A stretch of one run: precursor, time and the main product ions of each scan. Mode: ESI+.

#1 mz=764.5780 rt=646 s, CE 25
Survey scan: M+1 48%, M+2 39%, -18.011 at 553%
102.1286 [100]; 184.0742 [8]; 623.5054 [9]

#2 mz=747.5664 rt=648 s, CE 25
86.0972 [3]; 184.0740 [100]; 185.0775 [13]; 604.5391 [3]; 605.5460 [2]; 606.5463 [12]

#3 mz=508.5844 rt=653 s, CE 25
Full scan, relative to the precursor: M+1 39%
127.1398 [1]; 127.1514 [1]; 226.9535 [1]; 508.5836 [100]

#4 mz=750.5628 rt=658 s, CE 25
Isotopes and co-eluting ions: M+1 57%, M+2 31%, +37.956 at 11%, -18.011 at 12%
88.1130 [100]

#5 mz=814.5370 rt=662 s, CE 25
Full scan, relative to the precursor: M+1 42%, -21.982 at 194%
167.9803 [6]; 184.0741 [32]; 185.0776 [6]; 185.9916 [3]; 443.2551 [2]; 465.2394 [7]; 508.2774 [4]; 530.2643 [8]; 771.4974 [3]; 814.5350 [100]

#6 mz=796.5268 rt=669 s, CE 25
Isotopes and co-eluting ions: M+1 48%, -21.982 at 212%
124.9381 [1]; 144.8899 [1]; 167.9805 [10]; 184.0738 [5]; 185.9909 [3]; 199.1229 [1]; 349.2148 [1]; 655.5674 [5]; 753.4858 [4]; 796.5247 [100]

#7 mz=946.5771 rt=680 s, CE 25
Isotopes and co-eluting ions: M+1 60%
86.0973 [14]; 90.0643 [3]; 146.9823 [38]; 314.0363 [3]; 605.5535 [16]; 627.5352 [52]; 751.5276 [48]; 810.6016 [100]; 811.6041 [3]; 946.5723 [5]

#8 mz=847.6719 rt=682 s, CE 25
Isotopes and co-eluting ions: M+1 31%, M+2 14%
86.0971 [4]; 184.0742 [100]; 185.0774 [3]; 788.6187 [16]; 789.6177 [5]

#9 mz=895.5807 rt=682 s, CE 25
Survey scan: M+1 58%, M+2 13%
86.0974 [14]; 146.9823 [38]; 605.5526 [15]; 627.5350 [46]; 751.5286 [44]; 768.5009 [7]; 810.6017 [100]; 811.6012 [6]; 827.5811 [11]; 895.5940 [7]

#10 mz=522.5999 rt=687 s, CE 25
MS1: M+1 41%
522.4152 [1]; 522.4525 [1]; 522.5991 [100]; 522.7469 [1]; 522.7850 [1]

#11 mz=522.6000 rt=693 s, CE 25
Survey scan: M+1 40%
130.6437 [1]; 522.5992 [100]

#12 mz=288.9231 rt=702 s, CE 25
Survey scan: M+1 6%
90.9775 [100]; 220.9353 [56]

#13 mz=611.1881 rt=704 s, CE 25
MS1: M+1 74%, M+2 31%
91.0583 [17]; 239.0956 [26]; 240.0965 [18]; 285.0090 [15]; 299.0625 [23]; 300.0651 [16]; 313.2747 [16]; 355.0710 [65]; 356.0713 [100]; 575.5043 [17]

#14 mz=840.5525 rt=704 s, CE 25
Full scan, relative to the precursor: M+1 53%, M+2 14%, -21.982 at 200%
167.9800 [7]; 184.0740 [31]; 185.9917 [3]; 349.2130 [3]; 357.2755 [2]; 463.2248 [5]; 471.2862 [3]; 528.2509 [6]; 797.5046 [3]; 840.5495 [100]

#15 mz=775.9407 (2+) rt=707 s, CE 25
86.2133 [3]; 184.0744 [4]; 301.5483 [3]; 352.0631 [44]; 634.5764 [3]; 766.9349 [10]; 775.9393 [100]; 996.7347 [2]; 1199.8190 [54]; 1528.8788 [6]

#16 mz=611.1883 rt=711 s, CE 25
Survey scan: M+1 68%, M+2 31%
91.0584 [15]; 239.0962 [29]; 240.0974 [16]; 285.0114 [17]; 286.0107 [16]; 299.0622 [26]; 300.0632 [19]; 355.0709 [72]; 356.0712 [100]; 575.5066 [11]

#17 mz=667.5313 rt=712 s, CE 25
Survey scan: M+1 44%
102.1280 [2]; 131.0714 [1]; 166.8762 [1]; 328.9763 [1]; 329.2476 [2]; 339.2907 [2]; 361.2713 [1]; 467.2068 [1]; 485.5271 [1]; 667.5270 [100]

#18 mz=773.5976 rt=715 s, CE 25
86.0973 [4]; 125.0003 [2]; 184.0741 [100]; 632.5724 [8]

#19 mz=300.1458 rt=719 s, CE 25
75.0341 [2]; 83.0863 [1]; 89.0602 [2]; 97.1022 [2]; 197.2081 [1]; 228.8943 [1]; 228.9153 [2]; 265.1821 [2]; 265.2177 [2]; 300.1455 [100]

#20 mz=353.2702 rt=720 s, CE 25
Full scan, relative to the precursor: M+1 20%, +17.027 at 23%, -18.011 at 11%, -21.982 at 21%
80.9485 [38]; 81.0707 [42]; 90.9773 [41]; 95.0860 [48]; 109.1021 [39]; 123.1174 [30]; 158.9647 [31]; 217.0819 [40]; 279.2325 [36]; 353.2676 [100]

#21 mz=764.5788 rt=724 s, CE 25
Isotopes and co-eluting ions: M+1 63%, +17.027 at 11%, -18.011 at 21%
102.1286 [100]; 113.0421 [3]; 395.0011 [3]; 465.3567 [4]; 493.3873 [6]; 513.6581 [3]; 623.5010 [9]; 688.0413 [3]; 741.6564 [3]; 748.1852 [3]

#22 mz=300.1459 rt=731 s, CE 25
89.0601 [2]; 109.1017 [2]; 111.1168 [1]; 133.0864 [3]; 258.1792 [2]; 265.1097 [1]; 265.1813 [3]; 265.2158 [1]; 283.1783 [1]; 300.1454 [100]

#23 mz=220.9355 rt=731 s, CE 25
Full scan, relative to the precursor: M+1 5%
90.9776 [100]; 93.0709 [3]; 95.0862 [3]; 119.0862 [2]; 133.1019 [3]; 161.0963 [3]; 175.1131 [4]; 203.0714 [2]; 203.1076 [3]; 203.1441 [3]

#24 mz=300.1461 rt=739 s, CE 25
81.0709 [2]; 89.0608 [2]; 109.1021 [2]; 133.0861 [2]; 246.2309 [1]; 247.1722 [2]; 265.1812 [2]; 265.2146 [2]; 283.1913 [2]; 300.1455 [100]

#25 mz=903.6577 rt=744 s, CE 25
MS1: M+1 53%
86.0974 [13]; 146.9824 [7]; 603.5370 [3]; 612.6094 [2]; 652.6030 [99]; 776.5956 [100]; 835.6693 [95]

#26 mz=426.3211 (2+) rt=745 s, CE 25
110.9245 [3]; 192.5738 [3]; 198.9676 [4]; 258.0442 [3]; 264.2687 [7]; 301.5403 [10]; 417.3155 [33]; 426.3208 [100]; 446.8327 [6]; 456.3486 [4]

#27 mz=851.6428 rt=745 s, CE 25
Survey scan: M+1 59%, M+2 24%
86.0974 [25]; 88.0607 [3]; 104.1080 [4]; 162.9563 [46]; 414.3716 [3]; 438.0642 [4]; 577.5215 [7]; 668.5767 [19]; 792.5700 [100]; 851.6422 [58]

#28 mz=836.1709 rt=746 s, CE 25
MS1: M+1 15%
86.0973 [13]; 146.9823 [11]; 612.6097 [3]; 652.6022 [100]; 776.5948 [74]

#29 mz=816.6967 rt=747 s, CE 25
86.0973 [5]; 125.0005 [2]; 184.0741 [100]; 185.0775 [9]; 186.0785 [6]

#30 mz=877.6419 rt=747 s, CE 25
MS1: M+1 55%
86.0974 [12]; 146.9824 [8]; 265.2524 [2]; 577.5211 [12]; 578.5258 [8]; 603.5372 [6]; 604.5305 [4]; 626.5875 [86]; 750.5803 [100]; 809.6545 [87]

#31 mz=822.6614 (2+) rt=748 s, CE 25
86.0975 [25]; 146.9824 [15]; 184.0741 [11]; 549.4895 [16]; 626.5875 [79]; 652.6038 [88]; 750.5794 [100]; 776.5955 [87]; 809.6531 [91]; 835.6703 [88]

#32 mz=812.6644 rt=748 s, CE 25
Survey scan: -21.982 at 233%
86.0974 [19]; 87.1007 [4]; 146.9824 [14]; 184.0739 [26]; 627.5964 [24]; 628.5947 [40]; 629.5975 [82]; 752.5884 [24]; 753.5895 [100]; 812.6649 [65]

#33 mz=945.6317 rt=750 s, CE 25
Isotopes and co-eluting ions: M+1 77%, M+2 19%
86.0974 [12]; 89.9591 [3]; 104.1079 [4]; 146.9821 [9]; 313.9630 [9]; 626.5878 [89]; 750.5803 [100]; 751.5831 [3]; 809.6543 [95]; 899.5430 [4]

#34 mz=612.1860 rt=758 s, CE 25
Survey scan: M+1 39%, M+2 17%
91.0584 [16]; 239.0962 [32]; 299.0636 [27]; 301.0612 [19]; 313.2757 [24]; 339.2917 [17]; 355.0706 [65]; 356.0698 [34]; 357.0688 [100]; 577.5223 [25]

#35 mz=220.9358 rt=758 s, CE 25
90.9775 [100]; 93.0709 [2]; 95.0862 [2]; 161.0955 [3]; 161.1328 [4]; 175.1118 [4]; 203.1797 [3]

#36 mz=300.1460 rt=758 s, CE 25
75.0340 [2]; 89.0606 [2]; 95.0862 [2]; 133.0855 [1]; 164.9214 [2]; 216.9516 [2]; 263.0987 [1]; 265.1818 [2]; 265.2187 [2]; 300.1455 [100]

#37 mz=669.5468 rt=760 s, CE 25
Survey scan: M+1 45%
230.7738 [1]; 299.0982 [1]; 305.2856 [1]; 367.3275 [2]; 435.3846 [1]; 455.8144 [1]; 606.4348 [1]; 669.5453 [100]

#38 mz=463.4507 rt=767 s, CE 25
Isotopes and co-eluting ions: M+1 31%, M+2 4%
115.8573 [1]; 115.8680 [1]; 407.3838 [1]; 463.4498 [100]

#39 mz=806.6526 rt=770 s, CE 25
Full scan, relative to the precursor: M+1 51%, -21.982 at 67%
89.6253 [3]; 184.0743 [3]; 201.6525 [1]; 806.6514 [100]

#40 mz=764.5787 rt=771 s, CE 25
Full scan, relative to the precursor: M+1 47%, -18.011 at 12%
102.1286 [100]; 167.9197 [2]; 178.1213 [2]; 226.1447 [3]; 465.3582 [5]; 491.3707 [3]; 623.5026 [5]; 640.6016 [4]

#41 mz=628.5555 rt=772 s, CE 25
250.2531 [9]; 252.2698 [9]; 262.2538 [98]; 264.2695 [100]; 280.2646 [14]; 282.2802 [15]; 313.2751 [9]; 355.2864 [8]; 593.5153 [4]; 610.5961 [8]

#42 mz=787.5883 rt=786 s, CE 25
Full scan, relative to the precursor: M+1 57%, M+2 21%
86.0974 [4]; 184.0741 [100]; 219.7460 [3]; 787.5905 [62]

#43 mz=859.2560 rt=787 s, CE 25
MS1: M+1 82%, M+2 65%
151.9120 [44]; 187.9376 [43]; 300.8926 [58]; 325.9675 [50]; 574.4904 [56]; 580.5381 [66]; 602.5238 [100]; 771.4763 [52]; 798.6296 [68]

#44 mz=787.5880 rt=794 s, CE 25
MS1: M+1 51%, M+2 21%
86.0973 [5]; 98.0309 [5]; 122.8983 [4]; 184.0743 [100]; 185.0762 [4]; 319.3741 [4]; 335.2995 [4]; 516.6258 [4]; 523.2486 [4]; 787.5893 [95]

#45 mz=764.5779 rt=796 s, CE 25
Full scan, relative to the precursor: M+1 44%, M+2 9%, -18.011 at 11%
81.2028 [4]; 87.6358 [4]; 87.6419 [3]; 98.2517 [5]; 102.1285 [100]; 110.9207 [3]; 146.6259 [3]; 160.2791 [4]; 231.4839 [4]; 623.5058 [6]

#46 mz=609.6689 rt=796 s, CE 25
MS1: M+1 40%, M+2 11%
102.1285 [100]; 341.2132 [7]; 508.5463 [9]

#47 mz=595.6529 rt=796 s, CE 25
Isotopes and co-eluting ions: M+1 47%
88.1129 [100]; 508.5472 [41]

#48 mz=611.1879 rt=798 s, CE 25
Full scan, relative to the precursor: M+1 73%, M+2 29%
91.0583 [8]; 102.1285 [100]; 103.1318 [19]; 239.0959 [17]; 285.0121 [12]; 286.0110 [8]; 299.0615 [12]; 300.0654 [12]; 355.0710 [48]; 356.0710 [58]

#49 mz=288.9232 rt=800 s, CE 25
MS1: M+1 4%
90.9776 [100]; 220.9354 [51]

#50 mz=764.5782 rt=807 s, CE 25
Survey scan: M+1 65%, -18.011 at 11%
102.1286 [100]; 230.0925 [4]; 304.9989 [2]; 382.9565 [2]; 623.5034 [5]

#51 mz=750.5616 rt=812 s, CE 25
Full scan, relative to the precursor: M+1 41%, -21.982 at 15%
88.1130 [100]; 106.1020 [4]; 130.8846 [4]; 249.0287 [4]; 509.4612 [4]; 750.5570 [46]

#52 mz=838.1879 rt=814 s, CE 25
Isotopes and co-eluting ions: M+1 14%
86.0973 [14]; 146.9823 [11]; 614.6258 [3]; 654.6182 [100]; 778.6107 [83]

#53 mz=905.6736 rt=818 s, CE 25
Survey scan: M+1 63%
86.0974 [13]; 93.0735 [4]; 146.9826 [7]; 229.9869 [3]; 603.5338 [3]; 604.5355 [4]; 605.5490 [6]; 654.6185 [86]; 778.6111 [98]; 837.6851 [100]

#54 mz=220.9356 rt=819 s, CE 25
90.9776 [100]; 95.0867 [2]; 123.0814 [2]; 133.1027 [2]; 161.1332 [3]; 168.9931 [2]; 175.1123 [2]; 203.1083 [4]; 203.1439 [2]; 203.1797 [3]

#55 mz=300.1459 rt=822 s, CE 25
95.0861 [2]; 133.0862 [2]; 144.8870 [1]; 227.9201 [1]; 247.1691 [2]; 264.2417 [1]; 265.1808 [2]; 265.2162 [2]; 283.1906 [2]; 300.1457 [100]

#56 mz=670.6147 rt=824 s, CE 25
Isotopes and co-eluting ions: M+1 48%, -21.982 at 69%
167.6451 [1]; 670.6128 [100]

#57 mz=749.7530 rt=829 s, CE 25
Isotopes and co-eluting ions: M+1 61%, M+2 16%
102.1286 [100]; 264.2702 [10]; 463.9378 [2]; 630.6176 [3]

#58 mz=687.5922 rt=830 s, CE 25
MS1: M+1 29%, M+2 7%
239.0972 [33]; 295.9757 [28]; 360.0322 [43]; 361.0287 [100]; 362.0279 [50]; 399.7940 [27]; 431.0891 [28]; 432.0911 [30]; 619.5391 [37]; 646.5958 [40]

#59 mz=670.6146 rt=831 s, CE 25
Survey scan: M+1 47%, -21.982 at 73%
167.6452 [1]; 670.6133 [100]

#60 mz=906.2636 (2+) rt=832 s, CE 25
167.0563 [17]; 221.0844 [12]; 225.0437 [22]; 239.0958 [51]; 285.0107 [15]; 299.0627 [53]; 355.0709 [100]; 359.0294 [77]; 415.0386 [13]; 429.0902 [90]

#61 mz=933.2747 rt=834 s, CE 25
299.9022 [86]; 307.8669 [88]; 745.9850 [100]

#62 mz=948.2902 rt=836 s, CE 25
124.0061 [100]; 132.9766 [78]; 180.8527 [76]; 230.8202 [75]; 468.4044 [81]

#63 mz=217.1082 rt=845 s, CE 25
80.9488 [100]; 90.9775 [34]; 101.0600 [7]; 111.0449 [28]; 129.0550 [11]; 143.0709 [23]; 155.0710 [48]; 173.0817 [54]; 199.0960 [8]; 217.1063 [88]

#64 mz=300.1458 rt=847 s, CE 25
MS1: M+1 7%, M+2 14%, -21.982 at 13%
75.0344 [1]; 76.9205 [1]; 81.0713 [1]; 89.0605 [2]; 133.0867 [2]; 265.1812 [2]; 300.1458 [100]

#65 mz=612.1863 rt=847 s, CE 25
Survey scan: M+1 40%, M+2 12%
239.0963 [30]; 241.0922 [15]; 285.0109 [21]; 299.0621 [24]; 301.0597 [18]; 313.2766 [25]; 355.0702 [58]; 356.0730 [40]; 357.0693 [100]; 577.5192 [20]

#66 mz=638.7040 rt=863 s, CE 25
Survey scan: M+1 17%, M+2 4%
102.1286 [100]; 103.1318 [16]; 264.2695 [19]; 265.2739 [19]; 266.2767 [9]; 339.2906 [16]; 354.9121 [6]; 434.8752 [4]; 537.5804 [13]; 603.5350 [13]

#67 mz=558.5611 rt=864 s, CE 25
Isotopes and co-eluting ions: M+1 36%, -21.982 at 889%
88.1134 [1]; 119.0748 [1]; 121.9087 [1]; 311.3562 [1]; 313.2768 [1]; 346.0471 [1]; 558.5606 [100]

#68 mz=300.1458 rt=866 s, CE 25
75.0343 [2]; 89.0604 [2]; 95.0863 [2]; 133.0876 [2]; 247.1688 [2]; 265.1827 [1]; 287.2118 [1]; 300.1458 [100]

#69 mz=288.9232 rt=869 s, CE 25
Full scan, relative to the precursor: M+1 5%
90.9775 [100]; 220.9353 [55]

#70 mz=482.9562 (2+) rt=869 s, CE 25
89.0606 [5]; 91.7489 [3]; 133.0871 [6]; 140.1439 [36]; 278.8957 [3]; 283.1761 [9]; 288.9242 [3]; 413.3877 [3]; 482.9556 [42]; 825.7671 [100]

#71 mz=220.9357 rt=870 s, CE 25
90.9776 [100]; 119.0861 [3]; 121.1018 [3]; 161.0978 [3]; 161.1334 [4]; 175.1131 [3]; 179.1071 [2]; 203.1086 [4]; 203.1442 [3]; 203.1799 [4]

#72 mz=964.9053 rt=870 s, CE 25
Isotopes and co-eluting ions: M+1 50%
90.9813 [2]; 140.1440 [26]; 465.8550 [2]; 825.7678 [39]; 851.7850 [4]; 964.9046 [100]

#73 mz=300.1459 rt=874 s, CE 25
75.0343 [1]; 89.0605 [2]; 95.0866 [2]; 216.9507 [1]; 221.1387 [1]; 233.0120 [1]; 265.1812 [3]; 265.2152 [1]; 283.1856 [2]; 300.1455 [100]

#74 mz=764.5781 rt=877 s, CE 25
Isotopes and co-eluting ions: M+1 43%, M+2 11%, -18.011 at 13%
102.1286 [100]; 230.8098 [4]; 328.0246 [3]; 375.1674 [3]; 624.2699 [3]

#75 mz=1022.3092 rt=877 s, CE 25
144.8767 [91]; 181.1950 [92]; 200.9409 [100]; 331.2449 [99]

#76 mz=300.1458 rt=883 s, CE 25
75.0344 [1]; 75.0385 [1]; 83.0864 [2]; 89.0602 [2]; 129.0918 [1]; 132.8614 [1]; 133.0859 [2]; 150.1356 [1]; 300.1458 [100]

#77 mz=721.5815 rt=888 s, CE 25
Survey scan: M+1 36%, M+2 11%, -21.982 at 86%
135.0369 [3]; 199.9097 [3]; 224.9462 [3]; 347.2935 [4]; 397.2762 [94]; 721.5797 [100]

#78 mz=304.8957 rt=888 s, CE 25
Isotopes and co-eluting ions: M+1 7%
80.9489 [3]; 90.9776 [100]; 229.1136 [4]; 236.9077 [6]

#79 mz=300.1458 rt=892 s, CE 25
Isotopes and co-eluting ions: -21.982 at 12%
75.0383 [1]; 95.0862 [2]; 109.1021 [1]; 133.0858 [1]; 155.9103 [1]; 258.1794 [1]; 265.1810 [2]; 265.2164 [2]; 283.1811 [1]; 300.1457 [100]

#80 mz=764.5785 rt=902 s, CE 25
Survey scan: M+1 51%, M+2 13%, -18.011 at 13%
102.1286 [100]; 228.9363 [6]; 350.0222 [3]; 480.0587 [3]; 531.2424 [3]; 536.9355 [3]

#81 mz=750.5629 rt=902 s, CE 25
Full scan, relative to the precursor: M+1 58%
79.2424 [4]; 82.0178 [4]; 88.1130 [100]; 98.2601 [4]; 172.8963 [3]; 301.5633 [5]

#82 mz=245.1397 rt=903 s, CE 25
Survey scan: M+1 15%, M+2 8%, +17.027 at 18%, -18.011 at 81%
83.0865 [17]; 97.1022 [43]; 107.0865 [15]; 125.0968 [77]; 147.1176 [14]; 161.1330 [13]; 171.1033 [21]; 189.1130 [91]; 203.1280 [15]; 245.1377 [100]

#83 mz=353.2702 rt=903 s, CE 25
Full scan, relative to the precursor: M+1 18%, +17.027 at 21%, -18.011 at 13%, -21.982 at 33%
80.9489 [48]; 81.0711 [47]; 90.9776 [54]; 95.0866 [51]; 109.1025 [38]; 121.1022 [31]; 123.1173 [27]; 217.0831 [44]; 279.2332 [33]; 353.2747 [100]

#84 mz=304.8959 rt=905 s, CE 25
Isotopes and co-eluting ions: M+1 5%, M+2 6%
80.9488 [4]; 90.9776 [100]; 110.9232 [3]; 123.0806 [3]; 236.9086 [10]

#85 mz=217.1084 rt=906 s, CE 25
80.9488 [89]; 90.9776 [30]; 111.0449 [21]; 129.0551 [10]; 133.1015 [6]; 143.0710 [23]; 155.0709 [41]; 173.0817 [51]; 199.0973 [6]; 217.1064 [100]

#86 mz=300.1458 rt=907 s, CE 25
81.0706 [1]; 95.0867 [1]; 133.0862 [3]; 168.0239 [1]; 265.1823 [2]; 265.2174 [2]; 300.1455 [100]

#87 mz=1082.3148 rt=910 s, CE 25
80.9486 [69]; 228.9225 [100]; 418.5114 [77]; 829.7510 [69]

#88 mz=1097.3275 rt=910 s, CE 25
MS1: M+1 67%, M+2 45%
82.0385 [76]; 110.9332 [100]; 376.4576 [87]; 473.4045 [84]; 530.3486 [88]; 1023.9718 [84]

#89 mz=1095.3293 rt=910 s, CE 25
92.7237 [53]; 117.7483 [47]; 142.5434 [42]; 189.0951 [51]; 198.3601 [44]; 301.5230 [94]; 301.5614 [100]; 993.1614 [55]

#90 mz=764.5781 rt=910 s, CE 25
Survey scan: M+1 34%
102.1286 [100]; 125.1148 [2]; 543.1316 [2]; 572.5986 [3]; 623.5068 [2]; 700.8118 [2]

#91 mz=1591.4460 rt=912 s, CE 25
91.0583 [21]; 167.0563 [20]; 225.0440 [13]; 285.0101 [29]; 299.0627 [53]; 355.0714 [100]; 359.0303 [69]; 371.1018 [17]; 373.0809 [12]; 429.0932 [35]

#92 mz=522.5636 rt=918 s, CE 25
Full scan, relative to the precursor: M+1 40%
130.6349 [1]; 522.5627 [100]

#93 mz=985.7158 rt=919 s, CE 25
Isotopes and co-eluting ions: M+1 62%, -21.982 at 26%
229.1103 [1]; 291.2329 [7]; 329.2503 [1]; 331.2267 [2]; 347.2591 [4]; 655.5008 [2]; 677.4791 [24]; 677.6155 [1]; 757.2502 [1]; 985.7139 [100]

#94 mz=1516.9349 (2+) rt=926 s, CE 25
597.1982 [13]; 599.5120 [5]; 619.1806 [10]; 797.4675 [5]; 899.4221 [100]; 900.4266 [28]; 1213.7124 [8]; 1235.6943 [11]; 1236.6952 [6]; 1516.9302 [56]

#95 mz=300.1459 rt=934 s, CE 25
75.0343 [1]; 81.0704 [1]; 89.0605 [2]; 109.1017 [1]; 133.0867 [2]; 194.8445 [1]; 265.1089 [1]; 265.2166 [1]; 283.1884 [1]; 300.1456 [100]

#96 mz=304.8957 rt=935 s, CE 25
90.9776 [100]; 147.0825 [3]; 236.9081 [9]; 287.1660 [6]

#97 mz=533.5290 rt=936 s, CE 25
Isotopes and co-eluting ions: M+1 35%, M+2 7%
133.3760 [1]; 533.5285 [100]

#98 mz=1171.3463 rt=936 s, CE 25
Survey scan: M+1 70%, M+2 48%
87.6373 [22]; 246.0441 [22]; 301.5436 [100]; 301.5787 [21]; 333.2030 [23]; 365.3108 [25]

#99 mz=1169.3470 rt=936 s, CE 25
110.9153 [100]; 273.4343 [84]; 447.5580 [93]; 881.0966 [92]; 902.5892 [97]

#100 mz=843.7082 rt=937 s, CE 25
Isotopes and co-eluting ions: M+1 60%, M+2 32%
110.9328 [1]; 164.9605 [1]; 197.2078 [1]; 210.9194 [1]; 293.2100 [13]; 318.8228 [1]; 551.5021 [1]; 573.4849 [1]; 587.4683 [15]; 843.7089 [100]

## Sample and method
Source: Mus musculus
MS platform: Thermo Q Exactive Plus Orbitrap
Study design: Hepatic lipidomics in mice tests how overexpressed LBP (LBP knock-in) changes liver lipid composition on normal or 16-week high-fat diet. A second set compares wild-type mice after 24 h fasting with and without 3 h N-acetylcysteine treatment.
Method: positive mode, reversed phase C18
Treatment: normal diet
Material: liver
Time: 16 weeks
Genotype: wild type
Data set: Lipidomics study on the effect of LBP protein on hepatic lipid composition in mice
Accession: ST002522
